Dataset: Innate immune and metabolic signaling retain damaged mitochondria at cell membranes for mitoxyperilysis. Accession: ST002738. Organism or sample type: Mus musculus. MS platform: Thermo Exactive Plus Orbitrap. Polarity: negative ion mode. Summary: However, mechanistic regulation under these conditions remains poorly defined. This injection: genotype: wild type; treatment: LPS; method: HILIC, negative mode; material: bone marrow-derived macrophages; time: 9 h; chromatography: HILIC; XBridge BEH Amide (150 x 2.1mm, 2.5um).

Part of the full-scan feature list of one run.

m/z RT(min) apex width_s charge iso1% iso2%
219.0805 16.08 2.7e5 13 - - -
62.1865 16.08 2.5e5 29 - - -
702.0288 16.08 2.1e5 11 - - -
577.5505 16.08 1.5e5 47 - - -
80.9251 16.08 8.8e4 47 - - -
91.6328 16.12 8.2e5 34 - - -
480.9848 16.12 3.6e5 27 - - -
235.0756 16.12 2.0e5 18 - - -
398.9818 16.12 1.0e5 11 - - -
417.1551 16.15 5.3e5 7 - - -
130.0874 16.15 2.1e5 16 - - -
649.1030 16.19 1.0e6 13 - - -
787.0724 16.19 6.5e5 13 - - -
625.0608 16.19 4.1e5 11 - - -
66.9652 16.19 2.4e5 11 - - -
93.9725 16.23 8.9e5 11 - - -
379.0500 16.23 8.5e5 11 - - -
81.9526 16.23 6.5e5 7 - - -
543.0557 16.23 6.5e5 11 - - -
306.0745 16.23 4.2e5 9 - - -
302.0791 16.23 4.2e5 9 - - -
707.0648 16.23 4.1e5 11 - - -
231.9785 16.23 2.9e5 27 - - -
136.0071 16.26 7.7e5 9 - - -
322.0691 16.26 7.0e5 11 - - -
259.0731 16.26 3.1e5 13 - - -
187.1089 16.30 1.0e6 9 - - -
269.1117 16.30 7.3e5 11 - - -
869.0754 16.30 4.7e5 11 - - -
179.0562 16.34 6.7e5 21 - - -
184.0591 16.34 2.8e5 14 - - -
75.0084 16.34 2.0e5 7 - - -
135.0300 16.34 1.0e5 21 - - -
335.0339 16.38 1.9e5 23 - - -
693.9974 16.38 1.6e5 35 - - -
785.5227 16.38 9.2e4 14 - - -
140.9693 16.38 7.5e4 18 - - -
225.0242 16.41 1.2e6 182 - - -
447.9854 16.41 2.7e5 23 - - -
205.0653 16.41 2.7e5 9 - - -
121.0295 16.41 2.3e5 21 - - -
620.0252 16.41 2.3e5 21 - - -
292.0105 16.41 2.1e5 18 - - -
134.0473 16.41 1.9e5 18 - - -
283.9792 16.41 1.4e5 25 - - -
581.0432 16.41 1.4e5 21 - - -
255.0961 16.45 1.1e6 9 - - -
259.1299 16.45 8.4e5 12 - - -
267.0985 16.45 6.6e5 12 - - -
882.0568 16.45 3.0e5 14 - - -
417.0365 16.45 2.7e5 21 - - -
774.0045 16.45 2.6e5 23 - - -
445.1180 16.45 1.9e5 9 - - -
463.1282 16.45 1.7e5 11 - - -
342.2002 16.45 1.6e5 11 - - -
65.0838 16.45 1.4e5 14 - - -
283.2641 16.45 7.8e4 14 - - -
289.0806 16.49 9.3e5 9 - - -
349.1019 16.49 8.5e5 12 - - -
187.1089 16.49 7.9e5 9 - - -
269.1118 16.49 7.4e5 9 - - -
445.9881 16.49 6.5e5 44 - - -
244.1301 16.49 4.5e5 11 - - -
258.1457 16.49 3.7e5 12 - - -
381.1256 16.49 3.5e5 11 - - -
195.0509 16.49 3.1e5 12 - - -
281.1121 16.49 2.8e5 12 - - -
691.1905 16.49 1.8e5 37 - - -
420.9397 16.49 1.8e5 21 - - -
206.0106 16.49 1.6e5 9 - - -
147.9465 16.49 1.5e5 37 - - -
370.0108 16.49 6.7e4 14 - - -
285.1067 16.53 7.4e5 9 - - -
203.1038 16.53 6.6e5 11 - - -
124.0074 16.53 5.1e5 12 - - -
785.0210 16.53 3.8e5 16 1 19 -
319.0389 16.53 2.7e5 28 - - -
144.0246 16.53 2.3e5 12 - - -
529.9877 16.53 1.9e5 23 - - -
577.5507 16.53 1.7e5 35 - - -
456.0090 16.53 1.5e5 25 - - -
141.0505 16.53 8.2e4 57 - - -
214.0157 16.53 8.0e4 32 - - -
304.8827 16.53 7.8e4 28 - - -
179.0382 16.53 7.5e4 21 - - -
141.0608 16.57 3.3e5 23 - - -
642.9926 16.57 2.2e5 21 - - -
562.9890 16.57 1.8e5 16 - - -
293.1143 16.57 9.0e4 14 - - -
141.0513 16.57 8.8e4 23 - - -
292.0028 16.57 8.3e4 9 - - -
121.7288 16.57 5.6e4 28 - - -
480.9845 16.61 6.0e5 32 - - -
140.9987 16.61 4.6e5 18 - - -
482.9801 16.61 2.6e5 25 - - -
124.0016 16.61 2.6e5 25 - - -
611.9926 16.61 1.7e5 21 - - -
387.2264 16.61 9.8e4 57 - - -
644.9934 16.61 7.4e4 25 - - -
386.8264 16.61 6.9e4 37 - - -
879.5505 16.64 9.2e5 37 - - -
855.0048 16.64 9.0e5 39 1 29 34
209.0044 16.64 8.8e5 48 - - -
140.9993 16.64 4.9e5 23 - - -
826.0219 16.64 4.8e5 21 - - -
783.0292 16.64 4.6e5 82 - - -
456.0169 16.64 3.4e5 39 - - -
499.0394 16.64 2.3e5 27 - - -
115.0401 16.64 2.3e5 9 - - -
647.0522 16.64 2.3e5 14 - - -
255.2329 16.64 1.9e5 23 - - -
85.5946 16.64 1.0e5 41 - - -
125.9933 16.64 6.5e4 18 - - -
63.1686 16.64 6.0e4 69 - - -
234.9758 16.68 5.3e5 64 - - -
867.0257 16.68 4.8e5 37 2 61 -
774.9976 16.68 3.9e5 41 - - -
756.0434 16.68 3.7e5 21 2 71 -
797.5465 16.68 3.5e5 30 - - -
140.9725 16.68 3.1e5 23 - - -
127.9966 16.68 3.1e5 57 - - -
702.0287 16.68 3.0e5 28 - - -
62.1864 16.68 2.9e5 80 - - -
897.5038 16.68 2.6e5 39 - - -
97.0268 16.68 2.3e5 25 - - -
236.9712 16.68 2.1e5 30 - - -
313.9817 16.68 2.1e5 30 - - -
129.0558 16.68 1.0e5 51 - - -
472.0037 16.68 8.8e4 28 - - -
505.7685 16.68 8.0e4 32 - - -
839.0504 16.72 4.4e5 18 - - -
143.9913 16.72 3.4e5 37 - - -
401.0417 16.72 2.4e5 32 - - -
101.0607 16.72 2.0e5 21 - - -
63.9619 16.72 1.9e5 12 - - -
390.0007 16.72 1.5e5 35 - - -
91.6328 16.76 8.3e5 25 - - -
846.0445 16.76 6.9e5 12 - - -
300.9917 16.76 5.9e5 9 - - -
363.9852 16.76 5.8e5 44 - - -
197.0069 16.76 4.8e5 12 - - -
382.9951 16.76 4.8e5 12 - - -
115.0037 16.76 4.5e5 12 - - -
218.9887 16.76 3.2e5 9 - - -
479.9879 16.76 3.0e5 25 - - -
192.0114 16.76 2.9e5 7 - - -
565.0483 16.76 2.0e5 35 - - -
75.0084 16.76 1.8e5 23 - - -
65.0839 16.76 1.6e5 30 - - -
129.0923 16.76 9.1e4 37 - - -
335.0895 16.80 7.3e5 14 - - -
620.0252 16.80 2.7e5 14 - - -
629.0059 16.80 2.5e5 9 - - -
395.9848 16.80 2.4e5 41 - - -
865.0335 16.80 2.0e5 37 - - -
208.9310 16.80 1.7e5 41 - - -
141.0394 16.80 1.3e5 44 - - -
477.9875 16.84 3.5e5 55 - - -
253.0863 16.84 3.1e5 7 - - -
483.0450 16.84 2.0e5 25 - - -
141.0416 16.84 9.7e4 25 - - -
167.9971 16.84 8.3e4 16 - - -
881.0538 16.87 1.0e6 39 - - -
113.0244 16.87 1.7e5 14 - - -
135.0300 16.87 8.4e4 11 - - -
305.0803 16.87 8.3e4 18 - - -
390.1018 16.91 6.7e5 11 - - -
140.9732 16.95 2.6e5 27 - - -
556.0153 16.95 2.1e5 9 - - -
264.0023 16.95 7.2e4 11 - - -
733.1125 16.99 9.1e5 7 - - -
130.0510 16.99 8.9e5 16 - - -
145.9991 16.99 3.6e5 16 - - -
231.9784 16.99 2.9e5 25 - - -
174.0408 16.99 2.8e5 14 - - -
194.0547 17.03 1.0e6 11 - - -
112.0516 17.03 1.0e6 11 - - -
569.1046 17.03 7.9e5 9 - - -
487.1007 17.03 7.9e5 9 - - -
267.1459 17.03 6.9e5 9 - - -
516.0325 17.03 6.1e5 11 - - -
405.0977 17.03 5.8e5 9 - - -
815.1160 17.03 5.6e5 9 - - -
762.0464 17.03 4.0e5 9 - - -
844.0504 17.03 2.9e5 9 - - -
608.0650 17.03 2.7e5 11 - - -
772.0747 17.03 2.4e5 7 - - -
213.0623 17.06 6.9e5 9 - - -
680.0421 17.06 6.8e5 11 - - -
434.0301 17.06 6.2e5 11 - - -
598.0366 17.06 5.6e5 9 - - -
352.0272 17.06 5.1e5 9 - - -
190.0179 17.06 4.0e5 9 - - -
690.0706 17.06 3.6e5 9 - - -
259.1296 17.06 3.2e5 14 - - -
526.0615 17.06 3.1e5 9 - - -
444.0588 17.06 3.0e5 9 - - -
230.9800 17.06 8.2e4 44 - - -
61.9878 17.10 2.5e5 21 - - -
101.0608 17.14 1.8e5 9 - - -
365.1352 17.14 1.6e5 14 - - -
827.0218 17.14 1.5e5 25 - - -
173.0931 17.14 8.3e4 11 - - -
233.9788 17.14 7.6e4 16 - - -
82.0031 17.18 4.4e5 14 - - -
140.9981 17.18 3.2e5 11 - - -
756.0437 17.18 3.1e5 14 - - -
868.0282 17.18 2.8e5 11 - - -
267.0959 17.18 2.2e5 14 - - -
882.0571 17.18 2.0e5 32 - - -
565.0483 17.18 1.9e5 14 - - -
140.9928 17.18 1.8e5 14 - - -
140.9824 17.18 1.7e5 14 - - -
65.0838 17.18 1.2e5 18 - - -
166.9837 17.18 9.4e4 18 - - -
872.0407 17.18 8.9e4 21 - - -
292.0109 17.18 8.1e4 9 - - -
305.1628 17.18 7.8e4 32 - - -
87.0086 17.18 6.1e4 18 - - -
879.5506 17.22 8.2e5 30 - - -
236.9993 17.22 7.6e5 16 - - -
456.0167 17.22 2.6e5 11 - - -
729.0206 17.22 2.4e5 14 - - -
124.0016 17.22 2.2e5 11 - - -
476.9891 17.22 1.9e5 23 - - -
255.2328 17.22 9.9e4 27 - - -
271.1021 17.22 8.0e4 9 - - -
179.0381 17.22 6.6e4 21 - - -
133.0142 17.26 1.0e6 16 - - -
257.0754 17.26 7.0e5 9 - - -
391.5715 17.26 7.0e5 11 2 37 -
175.0724 17.26 5.5e5 11 - - -
141.0349 17.26 5.0e5 25 - - -
195.0510 17.26 4.3e5 23 - - -
319.0021 17.26 3.7e5 7 - - -
565.0126 17.26 2.2e5 16 - - -
585.0885 17.26 2.2e5 9 - - -
387.1063 17.26 1.4e5 39 - - -
233.9918 17.26 7.5e4 16 - - -
198.0496 17.29 5.5e5 11 - - -
423.0975 17.29 3.6e5 7 - - -
140.9719 17.29 2.5e5 21 - - -
152.0023 17.29 2.1e5 16 - - -
186.0383 17.29 2.0e5 11 - - -
401.0056 17.29 2.0e5 11 - - -
341.0945 17.29 2.0e5 7 - - -
203.0287 17.29 1.9e5 12 - - -
305.0794 17.29 1.8e5 18 - - -
140.0088 17.29 1.7e5 21 - - -
159.0775 17.33 1.1e6 9 - - -
176.0097 17.33 7.1e5 18 - - -
428.0593 17.33 4.3e5 14 - - -
308.0306 17.33 3.6e5 25 - - -
480.0005 17.33 3.5e5 12 - - -
505.0998 17.33 3.0e5 12 - - -
774.9977 17.33 2.9e5 18 - - -
857.0028 17.33 2.7e5 16 - - -
233.1547 17.33 2.7e5 14 - - -
811.0232 17.33 2.2e5 7 - - -
614.0487 17.33 1.9e5 14 - - -
587.1034 17.33 1.8e5 14 - - -
499.0395 17.33 9.8e4 18 - - -
141.0418 17.33 9.6e4 30 - - -
201.0513 17.33 7.7e4 16 - - -
501.1930 17.37 7.9e5 11 - - -
797.5462 17.37 5.1e5 9 - - -
127.0512 17.37 4.4e5 7 - - -
140.9995 17.37 4.3e5 34 - - -
178.0067 17.37 2.2e5 11 - - -
209.0545 17.37 2.2e5 9 - - -
397.9979 17.37 8.6e4 14 - - -
647.0521 17.37 8.2e4 21 - - -
135.0300 17.37 7.7e4 18 - - -
121.7288 17.37 7.2e4 30 - - -
229.0805 17.41 9.6e5 9 - - -
524.1591 17.41 8.6e5 11 - - -
385.0729 17.41 6.9e5 11 - - -
418.1120 17.41 6.3e5 11 - - -
606.1632 17.41 4.6e5 11 - - -
119.0350 17.41 2.7e5 9 - - -
320.1728 17.41 2.5e5 14 - - -
71.0135 17.41 2.5e5 11 - - -
161.0457 17.41 2.3e5 30 - - -
702.0288 17.41 2.2e5 14 - - -
729.0569 17.41 1.1e5 21 - - -
113.0244 17.41 1.0e5 18 - - -
345.0154 17.41 9.5e4 21 - - -
756.5457 17.41 9.1e4 25 - - -
129.0558 17.41 9.0e4 14 - - -
304.9661 17.41 8.9e4 46 - - -
67.6220 17.41 8.2e4 73 - - -
106.2713 17.41 5.4e4 27 - - -
838.5497 17.45 5.1e5 30 - - -
141.0609 17.45 3.1e5 41 - - -
249.0551 17.45 2.2e5 14 - - -
65.0840 17.45 1.4e5 27 - - -
64.8076 17.45 6.1e4 25 - - -
215.0650 17.48 7.6e5 9 - - -
140.9982 17.48 3.5e5 9 - - -
800.0525 17.48 2.3e5 16 - - -
567.0071 17.48 1.7e5 11 - - -
80.9251 17.48 1.4e5 178 - - -
894.0597 17.52 1.2e6 11 1 23 -
184.0591 17.52 9.0e5 14 - - -
348.0653 17.52 4.5e5 7 - - -
243.0596 17.52 4.0e5 9 - - -
538.0195 17.52 2.5e5 36 - - -
101.0243 17.52 2.3e5 14 - - -
377.9927 17.52 2.1e5 9 - - -
87.0450 17.52 1.0e5 80 - - -
649.0111 17.52 9.5e4 20 - - -
304.8823 17.52 7.6e4 23 - - -
611.9926 17.52 7.5e4 11 - - -
386.8249 17.52 6.8e4 14 - - -
430.0682 17.56 4.6e5 9 - - -
692.0002 17.56 3.4e5 34 - - -
82.0031 17.56 3.4e5 27 - - -
140.9727 17.56 3.4e5 25 - - -
450.0404 17.56 1.7e5 20 - - -
504.9958 17.56 7.7e4 21 - - -
66.9162 17.56 6.4e4 82 - - -
860.5568 17.60 4.8e5 7 - - -
387.1091 17.60 7.3e4 14 - - -
355.0733 17.64 5.8e5 9 - - -
530.9979 17.64 5.7e5 16 - - -
361.9961 17.64 4.5e5 11 - - -
892.5546 17.64 4.1e5 11 - - -
437.0763 17.64 4.1e5 9 - - -
386.0171 17.64 3.9e5 14 - - -
777.0116 17.64 2.7e5 18 - - -
255.1098 17.64 2.4e5 16 - - -
245.1140 17.64 2.2e5 11 - - -
72.3213 17.64 1.5e5 158 - - -
140.9812 17.64 7.0e4 20 - - -
787.0700 17.67 1.2e6 9 - - -
232.0938 17.67 1.1e6 13 - - -
519.0753 17.67 1.1e6 7 - - -
441.0480 17.67 1.0e6 9 - - -
869.0744 17.67 8.5e5 9 - - -
509.0160 17.67 6.5e5 18 - - -
272.0888 17.67 6.4e5 9 - - -
405.0315 17.67 5.3e5 18 - - -
833.0587 17.67 4.8e5 9 - - -
613.0034 17.67 3.9e5 20 - - -
851.5529 17.67 3.6e5 11 - - -
553.9996 17.67 3.3e5 11 - - -
732.0790 17.67 3.2e5 16 - - -
636.0031 17.67 2.3e5 11 - - -
147.0428 17.67 2.3e5 11 - - -
389.9925 17.67 2.0e5 9 - - -
591.0197 17.67 1.7e5 9 - - -
141.0418 17.67 1.6e5 14 - - -
286.1883 17.67 7.5e4 32 - - -
314.0971 17.71 5.6e5 11 - - -
246.0416 17.71 3.8e5 13 - - -
202.0834 17.71 2.5e5 9 - - -
129.0194 17.71 2.0e5 13 - - -
261.9866 17.71 1.9e5 9 - - -
485.0028 17.71 1.8e5 13 - - -
140.9926 17.71 1.3e5 34 - - -
726.1346 17.75 1.0e6 9 - - -
582.0885 17.75 6.5e5 9 - - -
664.0924 17.75 6.3e5 9 - - -
746.0963 17.75 5.4e5 9 - - -
336.0787 17.75 5.2e5 9 - - -
695.0073 17.75 3.7e5 16 - - -
418.0824 17.75 3.4e5 9 - - -
286.1019 17.75 3.4e5 13 - - -
140.9730 17.75 2.5e5 27 - - -
449.0299 17.75 2.3e5 7 - - -
164.0389 17.75 2.0e5 11 - - -
682.1017 17.75 1.8e5 13 - - -
883.0933 17.78 1.1e6 11 - - -
249.0467 17.78 1.0e6 11 - - -
495.0557 17.78 9.9e5 11 - - -
481.1471 17.78 8.5e5 9 - - -
477.1188 17.78 8.4e5 11 - - -
203.0206 17.78 8.2e5 11 - - -
577.0597 17.78 7.7e5 11 - - -
641.1268 17.78 7.4e5 9 - - -
167.0438 17.78 7.3e5 11 - - -
395.1161 17.78 6.4e5 7 - - -
659.0634 17.78 5.9e5 11 - - -
421.1263 17.78 5.6e5 11 - - -
109.0407 17.78 4.3e5 11 - - -
146.0590 17.78 4.0e5 9 - - -
228.0623 17.78 3.9e5 11 - - -
805.1347 17.78 3.7e5 7 - - -
741.0685 17.78 2.8e5 9 - - -
451.0249 17.78 2.5e5 11 - - -
141.0624 17.78 2.2e5 29 - - -
580.0476 17.82 9.9e5 18 - - -
558.0650 17.82 9.7e5 9 - - -
662.0509 17.82 6.3e5 16 - - -
369.0221 17.82 6.3e5 11 - - -
313.0441 17.82 5.0e5 11 - - -
615.0169 17.82 4.5e5 9 - - -
347.0239 17.82 3.8e5 7 - - -
563.1510 17.82 2.3e5 11 - - -
202.0156 17.82 1.8e5 11 - - -
